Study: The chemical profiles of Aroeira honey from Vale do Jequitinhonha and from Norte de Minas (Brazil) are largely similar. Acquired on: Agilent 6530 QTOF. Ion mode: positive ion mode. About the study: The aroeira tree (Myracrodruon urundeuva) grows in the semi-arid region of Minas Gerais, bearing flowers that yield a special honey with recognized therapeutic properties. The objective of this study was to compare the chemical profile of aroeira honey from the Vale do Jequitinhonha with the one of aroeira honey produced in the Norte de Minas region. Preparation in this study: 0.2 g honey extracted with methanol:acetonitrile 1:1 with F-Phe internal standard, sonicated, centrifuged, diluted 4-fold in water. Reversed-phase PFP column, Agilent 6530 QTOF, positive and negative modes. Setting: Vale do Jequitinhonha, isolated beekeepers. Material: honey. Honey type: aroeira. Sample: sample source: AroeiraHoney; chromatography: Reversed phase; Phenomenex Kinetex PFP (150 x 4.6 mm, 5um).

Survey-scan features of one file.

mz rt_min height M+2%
666.247 2.47 3.6e3 -
238.072 2.47 3.3e3 -
208.062 2.47 3.3e3 -
291.119 2.48 7.0e4 2
309.130 2.48 6.8e4 3
342.140 2.48 3.2e4 4
473.127 2.48 1.5e4 -
353.093 2.48 9.7e3 -
181.050 2.48 9.1e3 -
111.045 2.48 9.0e3 -
193.050 2.48 7.5e3 -
229.071 2.48 7.5e3 -
274.108 2.48 7.2e3 -
256.083 2.48 6.2e3 -
139.040 2.48 5.9e3 -
468.172 2.48 5.5e3 -
155.029 2.48 5.1e3 -
635.180 2.48 5.1e3 -
135.044 2.48 4.8e3 -
163.040 2.48 4.6e3 -
137.060 2.48 4.4e3 -
101.024 2.48 3.9e3 -
364.084 2.48 3.3e3 -
271.082 2.49 3.2e4 -
289.092 2.49 2.4e4 -
253.071 2.49 2.4e4 -
115.039 2.49 1.7e4 -
241.071 2.49 1.6e4 -
325.114 2.49 1.6e4 -
123.044 2.49 1.0e4 -
199.061 2.49 9.5e3 -
223.060 2.49 9.0e3 -
235.061 2.49 7.8e3 -
307.103 2.49 5.5e3 -
177.055 2.49 4.9e3 -
107.050 2.49 4.2e3 -
144.066 2.49 3.7e3 -
147.078 2.49 3.3e3 -
127.039 2.50 1.4e5 -
145.050 2.50 6.3e4 5
109.029 2.50 4.8e4 -
433.135 2.50 4.3e4 -
360.151 2.50 3.3e4 -
415.124 2.50 1.8e4 -
225.085 2.50 1.1e4 -
451.145 2.50 1.0e4 -
595.187 2.50 9.3e3 -
151.039 2.50 7.7e3 -
211.061 2.50 6.9e3 -
165.055 2.50 6.8e3 -
207.065 2.50 6.0e3 -
739.229 2.50 5.3e3 -
247.082 2.50 5.2e3 -
397.114 2.50 4.9e3 -
125.024 2.50 4.1e3 -
403.125 2.50 3.4e3 -
195.066 2.50 3.3e3 -
264.108 2.51 1.6e4 -
577.177 2.51 1.3e4 9
163.060 2.51 8.4e3 -
169.050 2.51 5.8e3 -
149.060 2.51 4.2e3 -
246.099 2.51 4.2e3 -
205.052 2.51 3.9e3 -
161.062 2.51 3.2e3 -
707.222 2.52 1.3e4 -
471.183 2.52 1.3e4 -
368.115 2.52 4.9e3 -
276.109 2.52 3.5e3 -
671.201 2.53 5.2e4 8
995.306 2.53 7.1e3 26
278.124 2.53 5.5e3 -
687.177 2.53 3.9e3 -
146.082 2.54 3.1e5 1
128.071 2.54 2.6e4 -
101.079 2.54 8.6e3 -
162.113 2.54 5.3e3 -
1157.360 2.54 3.3e3 41
833.254 2.55 1.4e4 16
374.166 2.55 4.5e3 -
686.201 2.56 3.6e3 -
435.135 2.56 5.6e3 -
522.203 2.56 3.6e3 -
365.108 2.57 9.8e5 -
292.091 2.57 1.2e4 -
328.107 2.57 9.3e3 -
451.110 2.57 6.3e3 -
310.099 2.57 6.0e3 -
185.042 2.57 5.7e3 -
1013.317 2.57 4.8e3 -
739.158 2.57 3.6e3 -
397.043 2.57 3.5e3 -
443.124 2.58 3.9e4 -
614.180 2.58 8.0e3 -
486.182 2.58 6.4e3 -
244.064 2.58 5.7e3 -
258.110 2.59 1.4e4 -
851.264 2.59 1.4e4 20
695.207 2.59 1.4e4 -
160.097 2.59 1.3e4 -
